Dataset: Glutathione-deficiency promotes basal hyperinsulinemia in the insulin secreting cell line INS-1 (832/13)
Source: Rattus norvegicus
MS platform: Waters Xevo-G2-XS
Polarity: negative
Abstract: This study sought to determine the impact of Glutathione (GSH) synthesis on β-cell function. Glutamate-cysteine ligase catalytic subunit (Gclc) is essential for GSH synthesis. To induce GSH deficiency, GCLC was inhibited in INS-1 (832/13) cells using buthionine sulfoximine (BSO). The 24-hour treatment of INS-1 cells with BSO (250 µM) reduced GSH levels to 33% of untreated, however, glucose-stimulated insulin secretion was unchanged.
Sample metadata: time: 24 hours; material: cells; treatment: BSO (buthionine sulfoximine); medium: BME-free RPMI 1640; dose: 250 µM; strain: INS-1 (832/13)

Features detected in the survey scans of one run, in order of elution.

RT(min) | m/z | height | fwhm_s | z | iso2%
2.31 | 702.507 | 3.3e4 | 4 | 1 | -
2.31 | 727.454 | 1.5e4 | 3 | - | -
2.31 | 667.430 | 8.0e3 | 5 | 1 | -
2.32 | 265.049 | 1.2e4 | 14 | - | -
2.32 | 713.436 | 1.0e4 | 3 | - | -
2.32 | 203.021 | 5.2e3 | 3 | - | -
2.32 | 341.270 | 1.4e4 | 3 | 1 | -
2.32 | 710.476 | 7.6e3 | 4 | - | -
2.33 | 643.431 | 1.3e4 | 5 | 1 | -
2.33 | 256.237 | 9.3e3 | 3 | - | -
2.33 | 617.417 | 6.0e3 | 5 | 1 | -
2.34 | 712.493 | 1.5e4 | 7 | - | -
2.34 | 901.544 | 6.2e3 | 6 | 1 | 48
2.34 | 690.508 | 6.1e4 | 3 | 1 | 7
2.34 | 704.519 | 1.1e4 | 3 | - | -
2.34 | 929.578 | 5.7e3 | 9 | - | -
2.35 | 155.945 | 6.1e3 | 37 | - | -
2.35 | 221.031 | 6.0e3 | 8 | 1 | -
2.36 | 686.478 | 1.2e4 | 7 | - | -
2.36 | 231.979 | 7.0e3 | 2 | - | -
2.36 | 676.487 | 5.2e3 | 3 | 1 | -
2.36 | 736.509 | 2.1e4 | 3 | 1 | -
2.37 | 236.989 | 1.6e4 | 3 | - | -
2.37 | 662.473 | 1.4e4 | 3 | 1 | -
2.37 | 169.990 | 1.2e4 | 7 | - | -
2.37 | 187.008 | 8.4e3 | 22 | - | -
2.37 | 173.957 | 7.0e3 | 47 | - | -
2.37 | 251.994 | 6.9e3 | 4 | - | -
2.37 | 221.028 | 6.2e3 | 2 | - | -
2.38 | 141.016 | 1.4e4 | 62 | - | -
2.38 | 126.001 | 4.0e4 | 7 | - | -
2.38 | 119.015 | 2.2e4 | 62 | - | -
2.38 | 231.976 | 7.1e3 | 10 | - | -
2.39 | 256.958 | 2.6e4 | 7 | 1 | -
2.40 | 94.980 | 8.0e4 | 83 | - | -
2.40 | 174.954 | 6.5e3 | 21 | - | -
2.41 | 172.957 | 7.8e4 | 44 | - | -
2.41 | 154.946 | 7.6e4 | 46 | - | -
2.41 | 256.233 | 8.8e3 | 4 | - | -
2.41 | 191.973 | 6.7e3 | 7 | - | -
